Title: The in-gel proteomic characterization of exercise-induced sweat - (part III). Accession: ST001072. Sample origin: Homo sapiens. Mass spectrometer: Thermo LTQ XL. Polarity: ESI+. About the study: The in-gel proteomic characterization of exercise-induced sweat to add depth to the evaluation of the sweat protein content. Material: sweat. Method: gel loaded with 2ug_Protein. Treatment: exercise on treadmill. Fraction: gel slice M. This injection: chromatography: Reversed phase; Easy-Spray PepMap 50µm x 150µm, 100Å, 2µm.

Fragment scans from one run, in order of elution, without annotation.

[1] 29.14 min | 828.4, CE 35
{"productMz": [414.5, 543.4, 584.4, 600.5, 640.3, 658.4, 713.4, 721.4, 782.3, 791.9, 792.6, 800.5, 809.7, 810.5], "RelativeIntensity": [9, 11, 22, 15, 17, 16, 28, 12, 12, 17, 26, 9, 25, 100]}

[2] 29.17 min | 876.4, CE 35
{"productMz": [390.3, 413.4, 526.1, 556.2, 609.3, 632.4, 655.1, 673.2, 839.5, 840.4, 857.9, 858.6, 859.6, 862.2], "RelativeIntensity": [10, 6, 6, 4, 4, 45, 8, 3, 5, 7, 36, 100, 5, 3]}

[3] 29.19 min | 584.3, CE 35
{"productMz": [286.1, 396.4, 414.3, 456.2, 469.4, 471.3, 485.4, 495.4, 548.2, 556.6, 565.7, 566.5, 567.3, 575.8], "RelativeIntensity": [16, 20, 52, 10, 25, 14, 11, 16, 13, 14, 38, 100, 25, 11]}

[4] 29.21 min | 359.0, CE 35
{"productMz": [201.2, 229.0, 245.1, 268.2, 269.2, 270.1, 271.2, 323.1, 327.1, 340.3, 341.1, 342.0, 349.3, 359.0], "RelativeIntensity": [13, 21, 7, 7, 14, 19, 6, 5, 9, 25, 100, 12, 6, 6]}

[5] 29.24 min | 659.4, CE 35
{"productMz": [271.1, 343.9, 366.3, 372.1, 384.4, 401.4, 485.3, 499.4, 516.5, 597.4, 615.4, 623.5, 640.6, 641.5], "RelativeIntensity": [5, 3, 7, 18, 4, 100, 4, 5, 4, 14, 12, 5, 8, 24]}

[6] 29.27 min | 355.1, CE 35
{"productMz": [267.0, 284.9, 336.4, 337.1, 339.2], "RelativeIntensity": [100, 16, 3, 9, 4]}

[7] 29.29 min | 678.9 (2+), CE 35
{"productMz": [230.1, 329.2, 428.2, 499.4, 657.8, 660.1, 661.2, 669.1, 700.4, 858.7, 929.7, 1028.7, 1127.7, 1210.6], "RelativeIntensity": [30, 30, 21, 27, 12, 25, 55, 21, 13, 100, 85, 78, 70, 16]}

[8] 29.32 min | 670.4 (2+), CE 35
{"productMz": [270.2, 535.9, 568.7, 577.5, 586.6, 651.7, 652.6, 661.6, 745.7, 844.5, 1070.7, 1071.7, 1171.7, 1193.7], "RelativeIntensity": [12, 9, 11, 100, 27, 7, 13, 75, 7, 8, 73, 9, 22, 5]}

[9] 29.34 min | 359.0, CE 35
{"productMz": [201.2, 229.0, 245.2, 268.1, 269.1, 270.1, 286.7, 312.3, 326.9, 329.9, 340.4, 341.1, 342.2, 358.7], "RelativeIntensity": [13, 27, 8, 6, 15, 22, 7, 6, 10, 8, 40, 100, 6, 10]}

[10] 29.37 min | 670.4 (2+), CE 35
{"productMz": [270.2, 474.4, 535.8, 568.8, 577.6, 586.5, 652.4, 661.5, 731.6, 844.5, 1070.6, 1071.8, 1171.7, 1175.7], "RelativeIntensity": [11, 5, 8, 7, 100, 25, 11, 66, 6, 10, 73, 7, 18, 6]}

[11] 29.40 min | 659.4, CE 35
{"productMz": [271.1, 366.3, 371.5, 372.2, 384.3, 401.4, 484.9, 499.5, 597.5, 615.5, 623.2, 640.5, 641.4, 649.6], "RelativeIntensity": [5, 8, 4, 18, 4, 100, 4, 4, 12, 15, 6, 12, 32, 5]}

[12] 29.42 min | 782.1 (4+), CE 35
{"productMz": [600.2, 713.3, 728.5, 733.0, 745.5, 746.2, 764.3, 849.5, 850.5, 868.8, 943.4, 955.2, 962.6, 976.9], "RelativeIntensity": [8, 11, 9, 22, 13, 11, 7, 22, 9, 8, 11, 7, 8, 100]}

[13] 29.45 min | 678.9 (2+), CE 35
{"productMz": [230.1, 329.1, 428.3, 499.3, 660.9, 662.2, 858.6, 859.7, 929.6, 930.6, 1028.7, 1029.7, 1127.8, 1128.9], "RelativeIntensity": [29, 37, 24, 39, 53, 26, 100, 39, 95, 27, 79, 32, 71, 37]}

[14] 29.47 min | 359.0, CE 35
{"productMz": [201.2, 229.0, 245.1, 268.1, 269.0, 270.0, 271.1, 314.9, 326.9, 331.2, 340.4, 341.2, 342.1, 358.9], "RelativeIntensity": [11, 23, 10, 8, 19, 24, 13, 6, 9, 8, 46, 100, 11, 9]}

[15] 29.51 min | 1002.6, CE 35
{"productMz": [683.4, 764.5, 778.6, 782.4, 796.4, 800.5, 814.5, 877.5, 878.5, 895.6, 913.7, 966.6, 984.0, 984.8], "RelativeIntensity": [9, 26, 8, 41, 21, 42, 25, 37, 7, 70, 100, 12, 18, 21]}

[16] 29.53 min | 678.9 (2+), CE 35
{"productMz": [230.1, 329.2, 499.2, 659.7, 660.3, 661.3, 669.1, 801.6, 840.6, 858.6, 929.6, 1028.7, 1127.9, 1210.7], "RelativeIntensity": [28, 33, 35, 28, 37, 69, 29, 20, 24, 94, 96, 100, 89, 19]}

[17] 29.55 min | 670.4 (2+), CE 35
{"productMz": [541.5, 577.5, 586.4, 642.7, 647.6, 651.9, 652.6, 653.5, 660.6, 661.6, 745.5, 1070.7, 1071.8, 1171.7], "RelativeIntensity": [19, 100, 25, 21, 8, 28, 19, 17, 13, 77, 14, 74, 10, 20]}

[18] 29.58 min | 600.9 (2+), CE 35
{"productMz": [244.1, 488.1, 554.8, 564.3, 565.3, 572.3, 578.4, 582.2, 583.2, 591.6, 733.6, 844.6, 957.8, 974.8], "RelativeIntensity": [26, 47, 30, 34, 30, 32, 27, 100, 90, 36, 32, 29, 45, 33]}

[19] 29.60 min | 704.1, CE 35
{"productMz": [234.1, 332.2, 334.2, 493.2, 495.3, 527.0, 543.2, 569.1, 597.2, 645.2, 685.4, 686.2, 687.1, 694.3], "RelativeIntensity": [13, 15, 17, 36, 44, 40, 100, 19, 13, 18, 23, 33, 47, 14]}

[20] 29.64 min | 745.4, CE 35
{"productMz": [244.2, 256.3, 262.0, 273.9, 377.1, 389.1, 449.3, 474.2, 490.2, 612.3, 631.1, 711.5, 727.2, 728.1], "RelativeIntensity": [33, 19, 23, 13, 36, 100, 22, 16, 13, 37, 17, 15, 41, 25]}

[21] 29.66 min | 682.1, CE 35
{"productMz": [454.1, 471.1, 525.4, 645.5, 647.4, 648.3, 660.1, 662.8, 663.5, 664.3, 665.1, 666.7, 672.3, 673.2], "RelativeIntensity": [51, 65, 24, 20, 11, 15, 20, 11, 64, 100, 94, 11, 16, 27]}

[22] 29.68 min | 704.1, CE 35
{"productMz": [234.1, 284.1, 332.0, 334.1, 493.2, 495.3, 527.2, 543.1, 569.1, 597.3, 645.1, 685.5, 686.5, 687.2], "RelativeIntensity": [11, 11, 15, 14, 58, 37, 32, 100, 14, 11, 12, 42, 32, 55]}

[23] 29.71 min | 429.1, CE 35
{"productMz": [318.9, 329.1, 341.1, 358.3, 359.0, 410.3, 411.2, 412.2], "RelativeIntensity": [6, 2, 100, 8, 4, 10, 10, 2]}

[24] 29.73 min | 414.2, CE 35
{"productMz": [129.1, 226.1, 244.1, 280.3, 283.2, 299.2, 301.1, 327.0, 329.3, 352.1, 378.1, 395.6, 396.3, 397.3], "RelativeIntensity": [10, 10, 24, 8, 6, 17, 7, 25, 11, 5, 9, 12, 100, 12]}

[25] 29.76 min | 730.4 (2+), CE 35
{"productMz": [390.3, 414.3, 584.4, 632.4, 645.6, 673.9, 713.3, 828.4, 876.5, 975.6, 1046.6, 1070.6, 1161.6, 1256.8], "RelativeIntensity": [28, 31, 59, 46, 73, 29, 51, 36, 100, 60, 60, 30, 84, 37]}

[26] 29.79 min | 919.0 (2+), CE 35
{"productMz": [361.4, 658.6, 901.1, 1015.6, 1102.6, 1161.6, 1173.7, 1179.7, 1274.8, 1361.7, 1458.8, 1476.7, 1509.0, 1690.8], "RelativeIntensity": [36, 100, 69, 25, 82, 20, 35, 55, 19, 35, 44, 74, 16, 31]}

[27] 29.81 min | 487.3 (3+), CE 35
{"productMz": [278.7, 357.3, 390.3, 397.2, 414.7, 457.4, 468.6, 469.3, 471.4, 519.4, 584.4, 632.4, 674.1, 747.5], "RelativeIntensity": [67, 31, 65, 39, 52, 41, 34, 60, 56, 100, 69, 33, 58, 70]}

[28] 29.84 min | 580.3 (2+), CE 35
{"productMz": [244.1, 375.2, 506.0, 544.1, 553.4, 561.6, 562.3, 563.0, 570.3, 571.1, 767.6, 914.7, 915.6, 1010.8], "RelativeIntensity": [60, 23, 30, 26, 35, 35, 100, 58, 37, 90, 34, 79, 39, 27]}

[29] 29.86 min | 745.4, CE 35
{"productMz": [244.2, 256.2, 377.2, 389.2, 449.4, 602.3, 612.3, 660.4, 661.5, 711.4, 726.7, 727.6, 731.6, 733.3], "RelativeIntensity": [28, 27, 33, 100, 20, 16, 32, 44, 18, 18, 40, 49, 18, 16]}

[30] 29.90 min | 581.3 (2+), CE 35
{"productMz": [204.1, 286.1, 390.4, 415.2, 488.3, 519.3, 632.5, 643.4, 747.5, 772.5, 876.5, 940.4, 958.5, 975.6], "RelativeIntensity": [11, 14, 24, 7, 37, 16, 9, 9, 37, 19, 100, 26, 11, 28]}

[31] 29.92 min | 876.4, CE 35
{"productMz": [303.3, 390.2, 413.3, 519.4, 526.3, 538.2, 556.3, 632.5, 637.3, 655.4, 673.4, 747.5, 840.5, 858.5], "RelativeIntensity": [3, 12, 7, 3, 6, 4, 4, 40, 5, 7, 5, 4, 7, 100]}

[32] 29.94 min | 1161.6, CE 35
{"productMz": [390.4, 454.2, 632.4, 643.3, 698.4, 747.6, 772.5, 811.2, 841.4, 859.5, 940.4, 1046.8, 1143.7, 1144.6], "RelativeIntensity": [28, 45, 46, 32, 51, 27, 29, 27, 38, 27, 37, 82, 100, 85]}

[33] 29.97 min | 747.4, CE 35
{"productMz": [303.2, 358.3, 390.4, 396.9, 412.3, 427.2, 445.2, 519.4, 526.2, 583.3, 632.4, 711.5, 729.3, 730.4], "RelativeIntensity": [20, 13, 65, 20, 13, 50, 15, 19, 49, 16, 100, 15, 79, 46]}

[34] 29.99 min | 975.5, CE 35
{"productMz": [390.4, 397.1, 512.1, 526.4, 625.2, 632.6, 655.4, 726.5, 747.5, 754.4, 772.5, 939.5, 956.7, 957.6], "RelativeIntensity": [41, 16, 50, 16, 33, 100, 37, 16, 73, 33, 17, 31, 34, 77]}

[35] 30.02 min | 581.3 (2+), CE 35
{"productMz": [204.2, 286.2, 390.2, 488.3, 519.3, 562.7, 563.6, 632.5, 747.5, 772.4, 876.5, 940.4, 958.6, 975.6], "RelativeIntensity": [11, 11, 19, 35, 17, 10, 13, 10, 38, 15, 100, 20, 11, 26]}

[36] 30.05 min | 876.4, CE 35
{"productMz": [390.3, 413.3, 526.4, 538.1, 556.3, 632.5, 637.2, 655.2, 673.5, 712.5, 747.5, 840.5, 857.9, 858.6], "RelativeIntensity": [11, 7, 7, 5, 4, 43, 5, 9, 4, 4, 4, 11, 17, 100]}

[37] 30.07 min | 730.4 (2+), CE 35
{"productMz": [414.3, 584.4, 632.5, 645.6, 674.3, 712.3, 713.3, 828.5, 876.5, 975.5, 1046.6, 1070.6, 1161.7, 1256.8], "RelativeIntensity": [24, 51, 44, 62, 42, 34, 38, 28, 100, 56, 57, 30, 69, 32]}

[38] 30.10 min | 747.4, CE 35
{"productMz": [229.1, 303.2, 389.2, 390.3, 397.1, 427.3, 498.3, 519.4, 526.2, 632.5, 711.4, 728.6, 729.4, 730.4], "RelativeIntensity": [21, 17, 30, 88, 24, 58, 18, 27, 62, 89, 25, 34, 100, 56]}

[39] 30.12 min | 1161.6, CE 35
{"productMz": [454.3, 583.1, 632.7, 698.3, 747.5, 811.5, 841.4, 859.4, 940.6, 1046.6, 1125.7, 1142.6, 1143.6, 1144.7], "RelativeIntensity": [37, 30, 32, 73, 35, 27, 43, 40, 40, 88, 27, 28, 87, 100]}

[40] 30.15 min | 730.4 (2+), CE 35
{"productMz": [584.4, 632.4, 645.7, 674.2, 712.3, 713.3, 828.5, 876.5, 877.7, 975.6, 1046.6, 1070.6, 1161.7, 1256.7], "RelativeIntensity": [48, 46, 60, 37, 47, 42, 28, 100, 25, 54, 65, 25, 80, 27]}

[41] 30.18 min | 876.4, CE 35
{"productMz": [390.3, 413.3, 526.1, 538.3, 556.3, 632.5, 637.2, 655.4, 673.5, 747.5, 826.8, 840.6, 858.0, 858.6], "RelativeIntensity": [12, 8, 7, 3, 4, 47, 5, 7, 4, 4, 4, 6, 16, 100]}

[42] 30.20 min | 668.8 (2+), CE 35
{"productMz": [319.2, 461.3, 574.4, 576.4, 577.4, 583.0, 648.3, 689.5, 760.5, 761.5, 889.5, 1000.6, 1017.7, 1164.6], "RelativeIntensity": [13, 17, 14, 46, 14, 100, 15, 34, 54, 13, 59, 13, 28, 17]}

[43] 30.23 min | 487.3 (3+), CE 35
{"productMz": [278.8, 357.2, 390.3, 414.9, 457.4, 468.3, 469.1, 471.3, 519.3, 584.4, 673.9, 747.5, 828.4, 876.5], "RelativeIntensity": [57, 28, 64, 58, 39, 32, 84, 30, 100, 49, 31, 64, 30, 28]}

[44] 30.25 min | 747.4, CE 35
{"productMz": [303.3, 358.0, 389.2, 390.2, 427.1, 519.3, 526.2, 583.3, 632.5, 711.7, 712.4, 728.7, 729.5, 730.5], "RelativeIntensity": [20, 21, 32, 98, 62, 31, 62, 24, 90, 28, 19, 62, 100, 82]}

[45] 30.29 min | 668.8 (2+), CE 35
{"productMz": [390.2, 461.4, 574.2, 576.4, 577.3, 582.8, 648.3, 651.3, 689.5, 760.5, 761.6, 889.6, 1017.6, 1164.8], "RelativeIntensity": [15, 21, 22, 55, 16, 100, 15, 15, 40, 60, 19, 65, 31, 24]}

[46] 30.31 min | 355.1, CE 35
{"productMz": [267.0, 284.9, 336.5, 337.2, 339.1], "RelativeIntensity": [100, 18, 4, 6, 4]}

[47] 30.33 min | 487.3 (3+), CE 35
{"productMz": [278.7, 357.2, 390.3, 397.3, 414.9, 457.3, 468.5, 469.2, 471.4, 519.3, 584.5, 632.4, 674.2, 747.4], "RelativeIntensity": [40, 27, 47, 24, 51, 30, 48, 75, 36, 100, 62, 25, 53, 66]}

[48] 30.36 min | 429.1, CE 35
{"productMz": [319.0, 329.2, 341.0, 357.3, 358.6, 410.3, 411.2], "RelativeIntensity": [6, 2, 100, 2, 12, 9, 11]}

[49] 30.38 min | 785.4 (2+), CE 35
{"productMz": [590.5, 663.6, 671.1, 705.0, 708.5, 731.4, 739.0, 749.1, 762.7, 766.6, 767.3, 768.1, 776.5, 1179.6], "RelativeIntensity": [27, 38, 23, 34, 25, 24, 24, 33, 24, 84, 100, 64, 59, 54]}

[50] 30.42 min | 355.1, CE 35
{"productMz": [267.1, 284.4, 285.1, 336.4, 337.1, 339.0], "RelativeIntensity": [100, 3, 14, 3, 7, 4]}

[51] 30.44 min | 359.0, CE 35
{"productMz": [201.3, 212.1, 229.1, 245.2, 268.1, 269.1, 270.0, 313.1, 327.1, 339.0, 340.4, 341.2, 342.1, 358.9], "RelativeIntensity": [7, 8, 16, 8, 5, 14, 17, 5, 7, 5, 39, 100, 7, 6]}

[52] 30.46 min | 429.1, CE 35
{"productMz": [318.8, 329.1, 341.0, 358.6, 400.2, 410.3, 411.2, 412.2], "RelativeIntensity": [5, 2, 100, 14, 2, 9, 13, 3]}

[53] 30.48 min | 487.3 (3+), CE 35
{"productMz": [278.7, 357.3, 390.3, 414.8, 457.4, 468.3, 469.2, 471.5, 519.4, 584.4, 632.6, 673.9, 747.4, 876.5], "RelativeIntensity": [33, 23, 42, 62, 30, 33, 100, 41, 83, 46, 27, 26, 44, 22]}

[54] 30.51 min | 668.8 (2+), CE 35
{"productMz": [554.4, 570.3, 576.5, 577.4, 582.9, 636.1, 648.3, 650.4, 651.2, 659.2, 689.5, 760.4, 889.6, 1017.5], "RelativeIntensity": [32, 24, 42, 24, 100, 27, 26, 59, 41, 46, 31, 44, 62, 31]}

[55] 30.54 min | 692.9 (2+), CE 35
{"productMz": [522.4, 629.4, 674.2, 675.5, 684.3, 821.5, 863.5, 864.6, 962.7, 1109.7, 1238.6, 1239.6, 1256.8, 1257.7], "RelativeIntensity": [98, 32, 19, 73, 58, 28, 100, 26, 30, 31, 48, 27, 55, 24]}

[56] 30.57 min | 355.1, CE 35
{"productMz": [266.9, 284.9, 336.3, 337.1, 339.2], "RelativeIntensity": [100, 17, 3, 7, 4]}

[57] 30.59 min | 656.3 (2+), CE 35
{"productMz": [456.2, 535.4, 537.3, 539.0, 547.2, 565.4, 637.8, 638.7, 646.2, 647.3, 747.5, 860.5, 1007.7, 1094.7], "RelativeIntensity": [6, 14, 6, 9, 12, 26, 19, 15, 6, 7, 100, 17, 10, 9]}

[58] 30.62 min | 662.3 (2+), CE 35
{"productMz": [505.7, 530.5, 536.1, 562.5, 599.0, 617.5, 618.5, 630.3, 631.0, 643.2, 644.2, 693.4, 806.6, 1010.4], "RelativeIntensity": [15, 29, 32, 71, 21, 75, 19, 100, 36, 39, 75, 22, 19, 32]}

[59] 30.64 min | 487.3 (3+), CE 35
{"productMz": [278.8, 390.2, 397.3, 414.7, 457.4, 468.3, 469.1, 471.4, 519.3, 584.4, 632.5, 674.0, 713.5, 747.5], "RelativeIntensity": [38, 44, 20, 51, 47, 39, 100, 39, 84, 41, 29, 31, 26, 47]}

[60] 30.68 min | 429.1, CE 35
{"productMz": [319.0, 341.1, 357.6, 358.7, 410.2, 411.1], "RelativeIntensity": [5, 100, 3, 8, 7, 11]}

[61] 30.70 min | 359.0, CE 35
{"productMz": [201.1, 229.0, 245.2, 268.1, 269.1, 270.0, 271.1, 327.1, 339.2, 340.3, 341.1, 342.1, 343.0, 359.0], "RelativeIntensity": [6, 15, 6, 8, 10, 19, 8, 7, 5, 25, 100, 10, 5, 5]}

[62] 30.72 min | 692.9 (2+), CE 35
{"productMz": [522.4, 523.4, 629.5, 660.4, 670.7, 674.2, 675.3, 676.4, 683.2, 684.2, 863.5, 864.5, 1238.7, 1256.8], "RelativeIntensity": [71, 15, 18, 23, 27, 65, 100, 18, 20, 32, 68, 17, 15, 26]}

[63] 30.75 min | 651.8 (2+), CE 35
{"productMz": [458.0, 582.9, 587.0, 615.4, 620.1, 629.7, 630.9, 633.2, 634.2, 642.2, 643.1, 914.6, 915.6, 1164.7], "RelativeIntensity": [22, 26, 18, 16, 38, 18, 27, 96, 35, 40, 40, 100, 28, 19]}

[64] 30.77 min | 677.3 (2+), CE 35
{"productMz": [249.2, 466.1, 535.6, 563.1, 575.4, 584.7, 658.4, 659.5, 660.3, 667.6, 1069.6, 1084.7, 1087.6, 1105.8], "RelativeIntensity": [4, 6, 5, 4, 6, 5, 15, 100, 13, 13, 11, 5, 4, 7]}

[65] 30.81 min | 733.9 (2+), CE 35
{"productMz": [546.4, 575.5, 579.4, 609.9, 619.0, 620.4, 654.6, 659.5, 668.5, 716.2, 921.6, 987.7, 1034.6, 1149.7], "RelativeIntensity": [18, 48, 35, 18, 39, 43, 20, 47, 75, 19, 41, 17, 100, 31]}

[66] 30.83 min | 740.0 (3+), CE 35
{"productMz": [673.5, 721.3, 722.3, 1009.7], "RelativeIntensity": [100, 2, 5, 15]}

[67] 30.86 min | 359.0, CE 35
{"productMz": [201.0, 229.0, 245.1, 268.2, 269.0, 270.0, 271.0, 323.1, 327.1, 339.6, 340.4, 341.1, 342.2, 358.9], "RelativeIntensity": [6, 7, 6, 6, 9, 23, 6, 6, 8, 5, 32, 100, 10, 7]}

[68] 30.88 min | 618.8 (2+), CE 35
{"productMz": [504.0, 552.3, 553.5, 562.3, 566.5, 572.1, 573.2, 582.2, 597.9, 600.1, 601.2, 604.8, 609.2, 610.1], "RelativeIntensity": [23, 18, 21, 21, 47, 20, 18, 20, 35, 70, 100, 19, 38, 58]}

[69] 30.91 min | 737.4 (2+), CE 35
{"productMz": [578.4, 622.9, 691.2, 692.6, 701.1, 714.8, 718.7, 719.4, 720.3, 727.7, 728.8, 853.8, 890.5, 1175.7], "RelativeIntensity": [21, 40, 28, 33, 22, 35, 100, 80, 26, 41, 28, 23, 25, 25]}

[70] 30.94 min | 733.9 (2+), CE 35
{"productMz": [575.5, 579.4, 619.0, 620.4, 645.6, 659.6, 668.6, 707.4, 715.2, 716.3, 921.5, 1034.6, 1102.6, 1149.6], "RelativeIntensity": [43, 27, 39, 31, 17, 43, 72, 15, 27, 49, 36, 100, 18, 24]}

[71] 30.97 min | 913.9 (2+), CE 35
{"productMz": [722.4, 791.4, 809.5, 855.5, 882.3, 887.4, 895.3, 896.0, 896.7, 898.5, 899.9, 1000.5, 1018.5, 1087.5], "RelativeIntensity": [13, 31, 45, 8, 10, 16, 21, 100, 11, 8, 8, 28, 15, 13]}

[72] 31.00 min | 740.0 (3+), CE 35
{"productMz": [673.6, 684.9, 693.9, 695.6, 708.9, 710.4, 718.3, 719.1, 720.8, 721.7, 722.5, 723.4, 731.0, 1009.9], "RelativeIntensity": [100, 3, 2, 2, 6, 3, 6, 2, 2, 8, 9, 2, 3, 11]}

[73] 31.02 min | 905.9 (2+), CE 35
{"productMz": [631.4, 632.6, 706.6, 775.5, 793.6, 794.6, 887.4, 888.3, 889.4, 1000.6, 1018.5, 1144.6, 1162.5, 1163.7], "RelativeIntensity": [43, 7, 9, 8, 25, 8, 25, 100, 9, 15, 6, 17, 22, 7]}

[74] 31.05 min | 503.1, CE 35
{"productMz": [221.0, 281.1, 298.6, 341.2, 389.2, 415.1, 442.6, 457.1, 467.1, 482.9, 484.3, 485.1, 486.2, 493.5], "RelativeIntensity": [9, 100, 10, 13, 7, 26, 5, 5, 7, 6, 32, 38, 5, 12]}

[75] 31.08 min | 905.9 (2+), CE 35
{"productMz": [631.4, 706.4, 774.4, 775.6, 791.5, 792.7, 793.6, 887.4, 888.1, 1000.5, 1018.6, 1087.6, 1144.5, 1162.5], "RelativeIntensity": [48, 16, 5, 7, 8, 10, 30, 43, 100, 23, 10, 6, 21, 26]}

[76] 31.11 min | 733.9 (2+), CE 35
{"productMz": [546.3, 575.4, 579.4, 619.0, 620.4, 659.4, 668.5, 711.3, 712.2, 715.3, 716.4, 724.1, 921.6, 1034.7], "RelativeIntensity": [27, 52, 34, 53, 47, 71, 100, 22, 24, 75, 74, 23, 42, 90]}

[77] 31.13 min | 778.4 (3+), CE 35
{"productMz": [711.9, 759.6, 760.4, 1067.2], "RelativeIntensity": [100, 2, 2, 17]}

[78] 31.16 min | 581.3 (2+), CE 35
{"productMz": [390.3, 488.4, 519.4, 562.4, 563.1, 564.1, 571.7, 572.5, 747.5, 772.4, 820.5, 876.5, 940.5, 975.6], "RelativeIntensity": [19, 26, 23, 21, 70, 27, 15, 18, 37, 18, 17, 100, 16, 18]}

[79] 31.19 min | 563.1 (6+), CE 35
{"productMz": [272.3, 449.0, 475.1, 530.4, 544.4, 545.2, 546.2, 553.1, 554.1, 618.1, 621.8, 708.4, 732.8, 802.9], "RelativeIntensity": [18, 18, 23, 33, 38, 85, 28, 72, 22, 22, 100, 25, 19, 19]}

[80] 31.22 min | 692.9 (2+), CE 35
{"productMz": [551.5, 614.1, 650.5, 651.6, 653.5, 675.3, 676.1, 684.2, 765.5, 836.5, 837.6, 949.6, 950.7, 1112.7], "RelativeIntensity": [19, 49, 72, 15, 24, 63, 16, 54, 33, 100, 25, 75, 20, 19]}

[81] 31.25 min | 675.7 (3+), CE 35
{"productMz": [395.1, 464.1, 496.2, 640.0, 657.2, 658.2, 663.1, 666.6, 712.3, 728.1, 746.8, 762.8, 807.2, 892.3], "RelativeIntensity": [5, 7, 8, 6, 8, 10, 8, 4, 100, 4, 5, 19, 13, 4]}

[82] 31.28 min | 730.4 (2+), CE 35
{"productMz": [414.2, 584.4, 632.5, 645.6, 674.1, 711.8, 712.5, 713.2, 747.5, 876.7, 975.6, 1046.6, 1070.6, 1161.7], "RelativeIntensity": [41, 63, 36, 93, 45, 100, 47, 68, 40, 96, 68, 94, 49, 77]}

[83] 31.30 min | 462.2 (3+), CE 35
{"productMz": [325.7, 403.2, 417.2, 418.4, 441.5, 442.2, 443.3, 444.1, 445.4, 450.5, 462.0, 557.0, 613.9, 614.6], "RelativeIntensity": [21, 17, 12, 11, 13, 13, 26, 100, 17, 21, 26, 18, 81, 21]}

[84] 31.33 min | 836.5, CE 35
{"productMz": [562.2, 650.6, 708.3, 721.9, 768.8, 769.5, 787.4, 795.3, 800.0, 814.1, 814.9, 817.0, 818.0, 818.8], "RelativeIntensity": [2, 11, 4, 3, 3, 100, 4, 3, 4, 2, 5, 2, 17, 9]}

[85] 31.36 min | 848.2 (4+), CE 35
{"productMz": [733.0, 745.7, 778.0, 782.6, 795.4, 924.3, 943.3, 954.9, 976.5, 977.1, 1010.0, 1037.1, 1042.5, 1043.1], "RelativeIntensity": [6, 12, 8, 18, 7, 6, 59, 18, 10, 78, 100, 8, 12, 87]}

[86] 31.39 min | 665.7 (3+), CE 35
{"productMz": [367.1, 395.2, 528.5, 555.1, 606.2, 648.0, 654.0, 712.3, 713.2, 783.3, 791.4, 792.3, 877.0, 877.7], "RelativeIntensity": [5, 5, 16, 4, 4, 4, 4, 100, 7, 10, 16, 61, 10, 7]}

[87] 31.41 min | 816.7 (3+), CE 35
{"productMz": [750.4, 1124.9], "RelativeIntensity": [100, 14]}

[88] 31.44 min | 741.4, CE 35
{"productMz": [453.5, 567.4, 584.5, 664.4, 673.8, 674.4, 679.7, 681.5, 706.5, 707.6, 723.2, 724.5, 726.4, 731.6], "RelativeIntensity": [8, 9, 6, 12, 53, 35, 6, 15, 8, 14, 49, 100, 6, 10]}

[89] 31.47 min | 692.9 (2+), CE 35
{"productMz": [522.4, 614.5, 650.6, 670.7, 675.3, 676.3, 683.4, 684.1, 765.4, 836.5, 837.6, 863.3, 949.6, 950.7], "RelativeIntensity": [16, 21, 36, 20, 100, 26, 19, 76, 19, 52, 15, 21, 32, 16]}

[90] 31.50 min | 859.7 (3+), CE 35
{"productMz": [793.3, 1189.1, 1189.8], "RelativeIntensity": [100, 6, 6]}

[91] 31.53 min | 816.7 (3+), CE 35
{"productMz": [750.3, 751.4, 799.3, 1124.7, 1125.4], "RelativeIntensity": [100, 2, 2, 7, 6]}
